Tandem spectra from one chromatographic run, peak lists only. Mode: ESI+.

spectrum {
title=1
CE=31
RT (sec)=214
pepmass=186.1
mass  rel. int.
110.1  758
111.1  95
123.2  117
125.1  44
126.2  82
138.2  54
139.1  201
140.2  101
141.1  64
143.1  67
149.1  63
150.2  32
151.2  109
153.1  95
154.1  92
157.0  255
158.1  73
167.1  1000
168.3  569
169.1  653
170.0  156
}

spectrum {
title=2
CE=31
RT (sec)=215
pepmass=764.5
mass  rel. int.
304.9  201
354.3  91
452.3  167
453.0  74
513.3  57
595.5  153
608.4  1000
609.3  250
645.0  316
646.0  60
677.8  71
678.4  142
679.2  76
685.0  600
687.5  50
688.4  60
693.1  71
701.6  161
702.5  54
707.4  161
708.5  449
709.3  276
718.0  458
719.0  53
721.6  76
728.0  96
736.9  99
750.3  257
}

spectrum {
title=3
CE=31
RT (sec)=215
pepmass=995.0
mass  rel. int.
927.1  209
948.4  42
950.5  49
951.2  988
970.9  215
980.6  89
981.3  1000
982.9  48
983.8  31
}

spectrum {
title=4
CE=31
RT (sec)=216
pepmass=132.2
mass  rel. int.
86.1  1000
}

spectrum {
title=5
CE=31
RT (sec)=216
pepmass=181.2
mass  rel. int.
132.3  43
133.2  628
134.2  1000
135.1  221
149.0  271
162.0  38
163.1  47
}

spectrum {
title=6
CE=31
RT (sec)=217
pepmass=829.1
mass  rel. int.
465.9  32
647.5  78
687.7  44
708.0  277
712.4  180
713.3  39
748.8  38
753.2  407
779.3  43
780.9  78
781.5  597
798.8  62
800.5  40
803.2  1000
811.1  106
812.5  366
}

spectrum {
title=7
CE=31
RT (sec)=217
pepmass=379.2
mass  rel. int.
362.1  930
370.6  1000
}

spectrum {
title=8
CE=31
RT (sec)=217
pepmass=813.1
mass  rel. int.
771.5  66
772.3  89
774.0  112
775.0  166
777.3  200
778.1  67
779.5  104
780.7  146
781.7  69
782.9  123
783.6  206
785.3  57
786.3  80
787.1  270
788.1  75
790.3  584
792.0  106
793.5  90
795.5  182
796.5  72
797.3  307
798.4  183
799.1  341
799.8  103
800.4  347
801.1  194
802.0  177
802.6  1000
}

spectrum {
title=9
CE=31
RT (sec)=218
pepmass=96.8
mass  rel. int.
55.2  666
57.1  89
67.1  66
69.1  1000
70.2  56
79.0  998
}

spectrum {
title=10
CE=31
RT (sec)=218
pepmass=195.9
mass  rel. int.
163.9  1000
177.1  43
178.1  55
}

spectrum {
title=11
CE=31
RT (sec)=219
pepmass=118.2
mass  rel. int.
72.1  1000
}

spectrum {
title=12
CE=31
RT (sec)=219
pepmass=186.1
mass  rel. int.
110.1  849
111.2  93
123.2  78
125.2  57
126.2  62
138.1  72
139.1  152
140.2  85
141.1  45
142.1  39
143.0  52
144.1  76
149.2  78
151.2  78
153.1  81
154.0  133
157.1  213
158.2  81
167.1  1000
168.3  436
169.1  677
170.0  127
}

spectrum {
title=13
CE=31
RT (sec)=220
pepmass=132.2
mass  rel. int.
86.1  1000
}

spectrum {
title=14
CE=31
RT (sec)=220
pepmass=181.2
mass  rel. int.
132.2  34
133.1  608
134.2  1000
135.1  248
149.0  319
162.1  52
163.1  55
}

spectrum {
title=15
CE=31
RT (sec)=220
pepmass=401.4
mass  rel. int.
384.3  795
392.7  1000
}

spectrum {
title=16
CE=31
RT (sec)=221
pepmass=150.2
mass  rel. int.
107.1  592
121.0  150
122.1  172
123.2  938
130.1  131
131.1  818
132.1  1000
133.1  311
150.1  172
}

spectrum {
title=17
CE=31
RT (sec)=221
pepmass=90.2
mass  rel. int.
57.0  55
60.5  31
62.0  403
72.1  1000
73.2  53
}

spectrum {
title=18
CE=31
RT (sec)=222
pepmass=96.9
mass  rel. int.
55.1  744
68.4  67
69.1  996
79.1  1000
97.2  218
}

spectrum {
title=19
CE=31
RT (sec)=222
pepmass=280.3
mass  rel. int.
207.2  62
219.2  51
234.2  1000
235.2  170
236.2  67
}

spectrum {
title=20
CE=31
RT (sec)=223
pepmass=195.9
mass  rel. int.
163.9  1000
177.1  53
178.1  62
}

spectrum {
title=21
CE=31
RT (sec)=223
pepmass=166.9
mass  rel. int.
105.0  33
107.2  91
109.1  37
120.1  1000
121.1  214
123.0  132
124.1  38
125.2  61
134.0  47
135.0  827
138.2  172
139.2  195
148.0  139
149.0  799
150.2  361
152.7  30
}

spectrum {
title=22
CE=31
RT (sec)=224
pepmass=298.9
mass  rel. int.
150.1  1000
}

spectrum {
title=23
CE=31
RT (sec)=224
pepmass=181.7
mass  rel. int.
133.2  504
134.1  1000
135.1  381
136.2  44
149.0  47
150.0  31
163.1  40
}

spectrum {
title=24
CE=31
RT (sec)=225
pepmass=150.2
mass  rel. int.
122.2  115
123.1  107
130.1  230
131.1  1000
132.1  995
133.2  152
148.3  37
150.1  255
}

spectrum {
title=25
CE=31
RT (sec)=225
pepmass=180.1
mass  rel. int.
59.1  30
119.2  75
121.1  125
132.2  77
133.1  650
134.1  773
135.2  145
161.1  598
162.2  176
163.1  1000
}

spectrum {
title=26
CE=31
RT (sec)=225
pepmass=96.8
mass  rel. int.
55.2  540
67.2  44
68.0  30
69.1  695
79.1  1000
}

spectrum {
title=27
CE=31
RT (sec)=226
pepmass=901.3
mass  rel. int.
584.3  114
593.0  182
640.7  161
649.7  226
691.2  132
700.0  198
717.5  91
718.2  106
726.4  157
727.1  265
735.3  104
736.0  161
783.3  203
783.9  76
792.1  347
793.1  82
840.4  80
848.4  94
859.9  361
860.6  126
862.6  74
863.7  1000
866.9  222
869.8  101
882.9  122
886.2  236
886.9  100
887.9  94
}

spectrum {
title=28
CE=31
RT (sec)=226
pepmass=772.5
mass  rel. int.
527.0  40
535.9  62
544.4  73
592.8  72
596.4  81
640.7  54
641.7  40
649.3  70
650.0  66
691.2  37
699.8  57
700.5  71
716.9  153
718.0  95
718.7  39
719.7  1000
721.4  67
722.5  46
726.4  52
727.0  78
735.5  73
738.4  42
739.2  126
740.7  49
741.9  221
743.2  117
745.9  116
761.1  44
}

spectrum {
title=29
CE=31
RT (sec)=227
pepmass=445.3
mass  rel. int.
229.6  39
251.6  69
273.5  70
295.5  69
392.7  35
414.7  34
428.3  1000
436.7  406
}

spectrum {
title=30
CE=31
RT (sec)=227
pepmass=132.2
mass  rel. int.
86.1  1000
}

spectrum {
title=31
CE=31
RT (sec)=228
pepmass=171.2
mass  rel. int.
72.1  104
89.1  1000
152.1  37
153.1  31
}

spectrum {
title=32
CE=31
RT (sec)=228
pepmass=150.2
mass  rel. int.
104.2  35
107.1  95
121.0  276
122.2  289
123.1  790
130.1  138
131.1  718
132.1  1000
133.2  212
150.1  195
}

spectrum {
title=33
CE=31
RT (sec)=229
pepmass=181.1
mass  rel. int.
132.2  33
133.1  577
134.1  1000
135.1  227
149.0  342
162.0  40
163.0  59
}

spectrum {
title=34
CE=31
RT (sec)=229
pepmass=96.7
mass  rel. int.
55.0  256
67.9  165
69.1  904
78.4  94
79.1  1000
80.5  48
}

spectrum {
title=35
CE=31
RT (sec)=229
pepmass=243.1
mass  rel. int.
172.1  1000
173.1  115
198.1  755
199.3  148
200.1  739
201.1  87
216.1  156
225.3  52
226.0  258
227.1  35
243.1  144
}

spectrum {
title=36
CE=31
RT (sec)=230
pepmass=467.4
mass  rel. int.
229.8  70
251.5  77
273.6  106
295.5  59
317.6  50
414.8  57
436.8  51
450.2  1000
458.7  361
}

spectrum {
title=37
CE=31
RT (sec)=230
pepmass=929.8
mass  rel. int.
356.2  103
374.1  632
375.2  117
437.2  112
445.2  125
455.3  125
473.1  1000
474.1  108
532.3  131
542.2  380
560.2  868
561.3  203
756.1  119
789.9  164
811.8  178
855.2  127
859.9  100
864.2  692
868.7  488
869.4  253
884.6  102
898.9  134
903.8  170
910.7  140
911.8  324
912.5  115
914.7  126
916.4  119
}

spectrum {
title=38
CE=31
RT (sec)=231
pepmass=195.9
mass  rel. int.
163.2  98
163.9  1000
167.1  37
177.1  93
178.1  94
}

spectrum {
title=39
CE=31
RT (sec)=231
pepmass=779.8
mass  rel. int.
596.7  35
602.3  52
603.0  52
635.6  102
636.4  35
672.7  54
678.7  190
679.6  45
682.3  33
682.9  301
710.2  58
726.2  54
726.9  1000
739.3  193
741.0  72
752.1  59
759.7  40
761.8  101
762.5  53
764.2  41
}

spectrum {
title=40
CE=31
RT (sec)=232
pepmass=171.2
mass  rel. int.
72.1  118
89.1  1000
125.1  39
152.2  59
153.1  70
}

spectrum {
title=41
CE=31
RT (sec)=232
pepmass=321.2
mass  rel. int.
244.1  116
261.1  48
262.1  196
263.2  31
275.0  130
279.0  250
280.2  31
303.0  1000
304.1  260
}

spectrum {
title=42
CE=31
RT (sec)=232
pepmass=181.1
mass  rel. int.
132.3  48
133.1  603
134.1  1000
135.1  232
149.0  294
162.0  50
163.1  84
}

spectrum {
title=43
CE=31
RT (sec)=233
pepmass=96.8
mass  rel. int.
55.1  669
67.2  30
69.2  721
79.1  1000
}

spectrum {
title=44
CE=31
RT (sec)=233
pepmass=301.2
mass  rel. int.
133.1  503
134.1  1000
271.2  90
}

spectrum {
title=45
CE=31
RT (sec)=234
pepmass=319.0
mass  rel. int.
150.4  137
151.1  221
177.3  178
199.1  151
205.1  165
244.4  242
245.7  215
258.1  131
259.2  299
260.2  142
271.3  227
272.2  815
275.1  142
277.1  610
278.0  133
286.2  208
287.2  385
288.2  551
289.3  228
290.1  296
291.2  282
292.3  137
298.2  209
299.1  245
300.2  964
301.2  1000
302.2  653
310.0  167
}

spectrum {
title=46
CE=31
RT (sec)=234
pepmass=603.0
mass  rel. int.
271.3  118
301.1  578
302.1  1000
303.2  290
333.0  94
433.4  186
434.3  322
435.4  164
441.2  144
468.1  71
516.4  103
529.2  67
539.5  94
555.3  104
556.1  160
557.2  82
558.3  98
565.1  73
567.1  156
573.3  160
574.3  88
577.1  66
580.3  135
583.5  186
584.2  333
585.3  289
586.2  114
592.3  93
}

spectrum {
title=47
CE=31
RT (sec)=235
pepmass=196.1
mass  rel. int.
149.1  68
150.1  1000
163.3  50
164.0  211
}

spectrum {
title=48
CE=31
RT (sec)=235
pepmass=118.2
mass  rel. int.
72.1  1000
}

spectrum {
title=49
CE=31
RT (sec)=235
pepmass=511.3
mass  rel. int.
177.1  52
207.5  38
221.1  101
229.6  121
243.0  51
251.6  190
265.2  55
273.5  183
295.6  143
309.1  32
317.7  76
339.7  42
405.6  36
450.0  61
458.8  125
472.2  32
480.8  138
494.2  1000
494.8  178
502.7  41
}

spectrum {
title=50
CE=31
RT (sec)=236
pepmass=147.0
mass  rel. int.
74.2  34
85.1  303
86.1  670
87.2  57
88.1  39
100.1  275
101.1  217
102.1  72
103.1  59
104.2  47
105.2  48
115.1  173
118.1  263
119.2  155
127.2  36
128.1  862
129.0  1000
130.1  95
}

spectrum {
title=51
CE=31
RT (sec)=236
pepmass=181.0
mass  rel. int.
132.3  48
133.2  615
134.2  1000
135.1  192
149.0  348
162.0  45
163.1  95
}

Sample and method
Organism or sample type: Rattus norvegicus
Instrument: Thermo Q Exactive Orbitrap
Study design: Study of cerebral metabolite pools in rat brain after acute cocaine injection and after withdrawal following repeated cocaine, compared with controls.
Sample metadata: method: positive mode, reversed phase C18-PFP; material: brain tissue; chromatography: Reversed phase; ACE Excel 2 C18-PFP (100 x 2.1mm, 2um)
Study: Cocaine administration and withdrawal
Repository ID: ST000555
